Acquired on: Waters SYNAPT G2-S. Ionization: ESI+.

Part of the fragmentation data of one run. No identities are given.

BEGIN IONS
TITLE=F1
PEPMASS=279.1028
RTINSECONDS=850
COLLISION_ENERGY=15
201.051 100
279.102 49
202.055 33
173.052 17
95.000 10
154.085 10
130.068 9
105.065 8
147.177 8
77.034 7
203.005 7
110.058 4
94.061 4
251.959 4
END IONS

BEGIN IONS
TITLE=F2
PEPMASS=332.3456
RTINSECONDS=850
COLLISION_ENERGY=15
332.345 100
240.275 47
91.050 13
241.278 8
241.287 3
92.053 3
302.671 2
236.295 2
246.113 2
END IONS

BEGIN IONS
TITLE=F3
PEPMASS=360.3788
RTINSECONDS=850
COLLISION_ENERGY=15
360.378 100
268.310 32
268.302 18
91.049 11
269.313 7
320.090 6
224.112 5
313.773 5
270.313 3
272.180 3
198.114 3
297.995 3
358.370 3
253.968 2
END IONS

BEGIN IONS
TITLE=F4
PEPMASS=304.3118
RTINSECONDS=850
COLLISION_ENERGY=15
304.312 100
212.241 68
91.049 22
108.029 8
213.243 7
188.104 7
251.133 6
245.094 5
92.055 5
145.064 5
275.894 5
191.004 5
260.135 5
158.097 5
END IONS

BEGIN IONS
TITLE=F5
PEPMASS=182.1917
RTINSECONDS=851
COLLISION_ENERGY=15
182.194 100
83.081 44
167.120 44
141.102 17
167.087 17
182.188 14
106.061 11
138.066 9
135.083 9
END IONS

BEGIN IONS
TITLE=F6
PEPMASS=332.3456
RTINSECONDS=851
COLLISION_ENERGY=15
332.346 100
240.275 57
91.050 20
241.278 9
END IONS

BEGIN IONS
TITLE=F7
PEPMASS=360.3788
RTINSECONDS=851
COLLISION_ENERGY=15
360.378 100
268.307 58
91.050 16
269.313 12
92.053 9
316.313 3
335.123 3
227.205 3
270.322 2
134.094 2
259.772 2
270.010 2
271.257 2
165.127 2
END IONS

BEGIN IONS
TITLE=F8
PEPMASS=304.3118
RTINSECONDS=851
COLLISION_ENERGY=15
304.312 100
212.242 51
91.052 16
213.243 14
234.843 7
221.204 6
165.138 5
289.178 5
228.182 4
262.188 4
157.085 4
230.194 3
246.154 2
END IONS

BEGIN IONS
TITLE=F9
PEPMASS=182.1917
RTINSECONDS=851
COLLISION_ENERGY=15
178.130 100
121.070 7
92.045 4
155.116 4
178.184 3
END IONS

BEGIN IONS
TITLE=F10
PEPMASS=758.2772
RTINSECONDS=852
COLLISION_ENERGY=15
281.060 100
341.030 82
147.065 46
221.090 40
429.112 23
355.082 22
282.057 21
282.066 20
283.052 15
517.043 14
342.035 14
699.054 13
503.139 13
758.276 13
END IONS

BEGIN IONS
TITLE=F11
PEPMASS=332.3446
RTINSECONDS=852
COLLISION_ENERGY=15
332.346 100
240.274 56
91.050 16
241.277 10
131.905 3
58.060 2
92.055 2
END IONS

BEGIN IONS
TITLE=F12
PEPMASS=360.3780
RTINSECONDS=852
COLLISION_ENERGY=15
360.379 100
268.305 52
268.312 22
269.310 14
92.914 13
91.049 7
271.253 7
248.228 6
213.760 5
58.060 4
143.086 4
202.056 4
68.073 4
176.112 4
END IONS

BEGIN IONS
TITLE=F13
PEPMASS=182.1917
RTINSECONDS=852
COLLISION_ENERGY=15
182.192 100
100.107 42
107.022 28
155.121 28
129.043 27
109.071 26
137.033 25
END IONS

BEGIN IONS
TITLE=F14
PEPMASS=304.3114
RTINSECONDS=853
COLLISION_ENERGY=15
304.311 100
212.241 71
91.050 19
213.244 14
249.798 9
258.191 7
261.205 7
232.138 5
92.052 4
202.130 4
58.062 3
290.221 3
242.090 3
154.119 2
END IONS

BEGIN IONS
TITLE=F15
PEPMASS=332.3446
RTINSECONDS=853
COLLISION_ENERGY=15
332.345 100
240.274 48
91.051 16
241.278 10
92.054 2
242.278 2
END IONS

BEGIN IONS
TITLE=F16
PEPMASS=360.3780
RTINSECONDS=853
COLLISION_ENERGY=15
360.379 100
268.311 35
91.050 25
269.313 5
258.085 3
269.307 3
281.140 3
278.156 3
292.166 3
268.887 2
173.131 2
72.078 2
135.055 2
58.060 2
END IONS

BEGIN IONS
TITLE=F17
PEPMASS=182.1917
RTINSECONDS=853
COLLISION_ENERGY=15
182.192 100
121.076 6
END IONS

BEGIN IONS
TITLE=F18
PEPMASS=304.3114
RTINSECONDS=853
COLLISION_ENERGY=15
304.311 100
91.050 49
212.240 32
176.084 16
91.044 9
213.243 9
175.984 6
214.245 5
212.248 5
230.046 5
285.243 5
292.158 5
65.035 4
176.074 4
END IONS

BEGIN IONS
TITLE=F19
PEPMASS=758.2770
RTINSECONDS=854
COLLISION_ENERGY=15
281.062 100
341.032 84
281.055 40
758.277 40
429.114 35
355.082 31
221.089 31
433.651 25
282.065 22
343.033 21
326.979 21
147.065 21
415.058 20
328.978 20
END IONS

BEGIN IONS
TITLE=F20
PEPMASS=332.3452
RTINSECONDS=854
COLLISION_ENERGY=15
332.345 100
240.275 40
91.050 21
241.277 11
225.052 4
92.053 3
242.282 2
172.149 2
76.903 1
135.114 1
END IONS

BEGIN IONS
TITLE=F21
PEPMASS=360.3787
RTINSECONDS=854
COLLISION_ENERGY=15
360.379 100
268.309 40
91.050 19
269.313 11
133.134 10
302.794 7
269.308 7
321.269 4
324.074 4
187.895 3
188.817 2
253.108 2
269.294 2
287.796 2
END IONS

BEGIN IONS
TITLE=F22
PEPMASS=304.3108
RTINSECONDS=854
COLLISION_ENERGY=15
304.312 100
103.962 53
91.051 53
212.240 33
213.244 22
257.014 11
193.772 6
178.966 6
290.222 6
234.133 5
113.100 5
250.971 5
232.037 4
92.053 4
END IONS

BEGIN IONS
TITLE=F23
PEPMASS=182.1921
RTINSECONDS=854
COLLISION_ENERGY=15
98.054 100
145.077 97
END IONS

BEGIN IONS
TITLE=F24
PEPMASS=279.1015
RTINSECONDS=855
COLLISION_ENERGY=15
201.050 100
279.102 44
202.056 34
173.054 24
183.036 17
152.064 15
134.093 13
186.129 12
276.178 10
172.039 9
237.272 8
248.998 8
158.094 8
265.033 8
END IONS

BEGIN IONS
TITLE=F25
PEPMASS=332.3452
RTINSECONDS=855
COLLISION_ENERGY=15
332.344 100
240.274 39
91.051 20
241.279 7
92.053 2
209.886 1
END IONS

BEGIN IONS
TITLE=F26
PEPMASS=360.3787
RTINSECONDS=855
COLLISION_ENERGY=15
360.379 100
268.308 56
91.051 26
269.310 14
177.091 7
333.753 4
270.313 4
344.214 3
195.092 3
114.123 2
198.089 2
307.144 2
92.055 2
122.091 2
END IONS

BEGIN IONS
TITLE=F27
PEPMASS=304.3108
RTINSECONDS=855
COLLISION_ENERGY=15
304.311 100
91.050 23
212.242 14
213.245 7
91.054 6
213.240 5
225.145 4
92.052 4
241.079 3
267.030 3
91.072 3
267.007 3
92.056 2
228.858 2
END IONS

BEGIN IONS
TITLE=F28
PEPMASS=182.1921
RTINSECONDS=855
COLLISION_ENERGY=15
182.194 100
145.017 95
83.081 80
100.110 62
103.050 53
END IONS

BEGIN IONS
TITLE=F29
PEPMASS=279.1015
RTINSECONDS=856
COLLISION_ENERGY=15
201.051 100
279.103 51
201.094 13
201.088 9
105.030 5
202.142 5
134.097 5
202.050 4
173.045 4
200.201 4
202.059 4
106.061 4
236.919 4
248.996 4
END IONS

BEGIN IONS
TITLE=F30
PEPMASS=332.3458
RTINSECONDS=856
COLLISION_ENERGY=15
332.345 100
240.275 51
91.051 24
241.278 12
201.217 4
187.957 3
237.790 3
242.281 2
51.055 2
61.933 2
240.758 2
END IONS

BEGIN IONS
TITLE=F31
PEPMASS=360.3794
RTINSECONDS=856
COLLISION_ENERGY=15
360.378 100
268.309 59
269.310 18
91.050 12
269.317 9
275.167 4
296.873 2
84.074 2
247.152 2
END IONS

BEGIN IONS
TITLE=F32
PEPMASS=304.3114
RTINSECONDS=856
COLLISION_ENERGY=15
304.311 100
91.050 56
212.244 28
212.239 23
275.098 17
213.247 11
92.050 9
241.158 8
292.845 8
198.142 8
212.252 7
293.230 6
213.045 5
119.082 5
END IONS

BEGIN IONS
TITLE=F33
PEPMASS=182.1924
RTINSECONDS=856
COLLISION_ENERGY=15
182.191 100
137.108 43
83.083 40
153.062 29
122.077 23
108.077 19
95.055 19
96.080 18
END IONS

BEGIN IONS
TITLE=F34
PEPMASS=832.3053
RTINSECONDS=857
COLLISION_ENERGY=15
355.086 100
281.062 76
221.087 33
267.009 27
401.003 25
341.034 20
832.294 18
832.309 16
147.065 16
207.038 16
282.061 15
356.086 13
415.064 13
73.042 12
END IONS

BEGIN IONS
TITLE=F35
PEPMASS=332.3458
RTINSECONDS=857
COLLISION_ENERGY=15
332.345 100
240.275 43
91.050 23
241.280 12
241.112 1
END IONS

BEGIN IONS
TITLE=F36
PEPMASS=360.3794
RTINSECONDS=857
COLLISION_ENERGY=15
360.379 100
268.308 57
91.050 23
269.310 18
289.173 5
268.703 5
184.978 4
248.973 3
302.195 2
73.041 2
187.073 2
265.710 2
END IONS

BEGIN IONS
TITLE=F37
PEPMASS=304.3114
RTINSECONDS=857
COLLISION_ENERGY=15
304.311 100
212.240 54
91.051 32
213.247 27
267.012 16
141.070 10
267.004 10
227.185 9
142.123 7
120.080 7
215.130 7
261.066 6
136.111 6
248.994 5
END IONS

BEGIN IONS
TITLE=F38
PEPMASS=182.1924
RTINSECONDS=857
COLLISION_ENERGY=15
182.191 100
100.109 20
124.234 12
END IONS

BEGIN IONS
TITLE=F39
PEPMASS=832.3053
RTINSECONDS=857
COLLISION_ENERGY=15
355.087 100
281.061 45
341.035 34
356.085 31
357.083 21
356.093 18
267.008 17
832.301 16
221.092 15
282.060 13
401.005 12
268.008 11
429.113 11
577.160 10
END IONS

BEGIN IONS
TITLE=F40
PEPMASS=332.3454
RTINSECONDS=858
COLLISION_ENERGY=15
332.345 100
240.274 50
91.050 19
241.277 12
272.970 2
92.055 2
286.784 2
END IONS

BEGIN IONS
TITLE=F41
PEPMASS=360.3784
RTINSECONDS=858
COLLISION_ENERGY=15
360.379 100
268.308 42
91.050 13
269.315 6
328.020 3
164.999 3
292.248 2
192.144 2
269.307 2
345.283 2
349.040 2
247.984 2
194.817 2
270.247 2
END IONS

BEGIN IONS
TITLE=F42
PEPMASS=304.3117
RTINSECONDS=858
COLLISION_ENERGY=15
304.314 100
212.242 60
91.051 30
213.243 13
174.094 7
157.158 6
289.243 6
266.034 4
191.013 4
213.249 4
196.876 3
265.022 3
92.054 3
221.837 3
END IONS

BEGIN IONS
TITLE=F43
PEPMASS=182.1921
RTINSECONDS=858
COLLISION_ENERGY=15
182.194 100
98.973 60
142.042 44
86.031 23
100.108 19
135.091 17
END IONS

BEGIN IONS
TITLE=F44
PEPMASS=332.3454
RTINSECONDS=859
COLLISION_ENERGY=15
332.345 100
240.275 50
91.050 19
241.280 7
241.274 2
242.282 2
END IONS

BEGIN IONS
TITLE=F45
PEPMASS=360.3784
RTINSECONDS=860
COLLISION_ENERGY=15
360.379 100
268.310 43
91.050 18
269.314 7
229.895 6
265.244 3
288.888 3
269.306 2
301.134 2
329.986 2
270.254 2
333.896 2
END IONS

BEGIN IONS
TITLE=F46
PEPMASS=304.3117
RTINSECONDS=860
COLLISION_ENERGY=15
304.310 100
212.242 43
91.051 22
212.226 7
69.030 6
197.104 4
152.056 4
213.243 4
142.887 3
92.054 2
165.129 2
136.048 2
170.115 2
END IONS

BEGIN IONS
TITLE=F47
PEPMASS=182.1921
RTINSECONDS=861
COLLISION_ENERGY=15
169.099 100
182.193 97
83.082 91
96.067 80
112.073 56
123.090 56
END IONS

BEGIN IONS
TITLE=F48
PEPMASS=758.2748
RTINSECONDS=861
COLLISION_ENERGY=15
281.060 100
341.029 42
282.057 26
355.085 19
283.056 18
758.283 18
503.145 16
429.115 15
207.036 14
326.977 13
415.060 12
342.035 11
416.055 10
222.089 9
END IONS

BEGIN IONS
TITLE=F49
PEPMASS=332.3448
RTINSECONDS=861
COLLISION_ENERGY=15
332.345 100
240.274 56
91.050 26
241.278 13
121.113 2
END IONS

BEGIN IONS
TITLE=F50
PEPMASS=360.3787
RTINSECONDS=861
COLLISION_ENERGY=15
360.378 100
268.308 58
91.050 30
269.313 25
326.975 7
167.049 7
243.934 5
253.821 5
268.120 4
304.917 4
306.164 4
115.121 3
190.057 3
200.111 3
END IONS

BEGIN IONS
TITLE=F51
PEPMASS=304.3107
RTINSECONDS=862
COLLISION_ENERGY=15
304.310 100
212.242 83
91.050 24
213.247 12
286.229 9
220.962 9
233.101 7
147.103 7
265.023 6
92.053 5
208.118 5
212.901 4
160.115 4
219.120 4
END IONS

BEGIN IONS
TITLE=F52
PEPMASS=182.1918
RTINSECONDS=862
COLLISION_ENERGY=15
182.189 100
83.084 38
147.092 33
117.069 29
165.098 27
79.050 23
165.104 18
121.073 12
END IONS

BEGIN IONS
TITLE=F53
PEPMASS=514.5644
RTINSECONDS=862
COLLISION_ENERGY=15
514.564 100
240.277 27
422.499 22
422.488 21
423.501 19
241.274 17
422.512 8
439.484 6
268.304 5
91.048 5
424.497 5
487.044 5
509.535 4
165.795 4
END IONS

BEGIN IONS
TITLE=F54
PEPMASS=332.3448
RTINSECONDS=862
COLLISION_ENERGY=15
332.344 100
240.273 53
91.051 22
241.278 7
242.283 2
65.034 2
END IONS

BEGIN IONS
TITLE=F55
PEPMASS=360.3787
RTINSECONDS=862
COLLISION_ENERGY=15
360.378 100
268.309 56
91.050 19
351.007 4
290.084 4
345.295 3
235.211 3
266.256 2
269.309 2
307.246 2
282.337 2
269.916 2
72.075 2
END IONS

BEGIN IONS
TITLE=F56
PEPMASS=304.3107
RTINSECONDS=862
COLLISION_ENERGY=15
304.312 100
212.243 85
91.050 36
212.238 33
204.152 11
231.902 9
213.243 9
91.053 8
58.058 5
END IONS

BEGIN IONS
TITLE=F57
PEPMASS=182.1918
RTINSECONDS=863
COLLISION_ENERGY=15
182.193 100
137.108 47
165.102 38
111.095 22
165.072 18
152.061 17
125.071 12
END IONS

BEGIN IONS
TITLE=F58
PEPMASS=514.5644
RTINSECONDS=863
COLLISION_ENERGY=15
514.564 100
422.493 43
240.273 15
423.499 12
293.317 9
241.278 5
91.050 5
367.201 4
424.500 4
254.100 4
226.253 3
398.084 3
240.279 3
268.310 3
END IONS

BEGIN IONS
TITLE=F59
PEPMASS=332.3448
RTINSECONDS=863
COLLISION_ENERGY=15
332.344 100
240.274 47
91.051 17
241.277 9
269.134 4
137.838 2
END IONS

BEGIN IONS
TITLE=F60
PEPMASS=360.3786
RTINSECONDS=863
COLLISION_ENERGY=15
360.378 100
268.309 53
269.311 17
91.049 8
270.312 4
329.208 3
220.939 3
327.208 3
58.059 2
185.013 2
214.899 2
END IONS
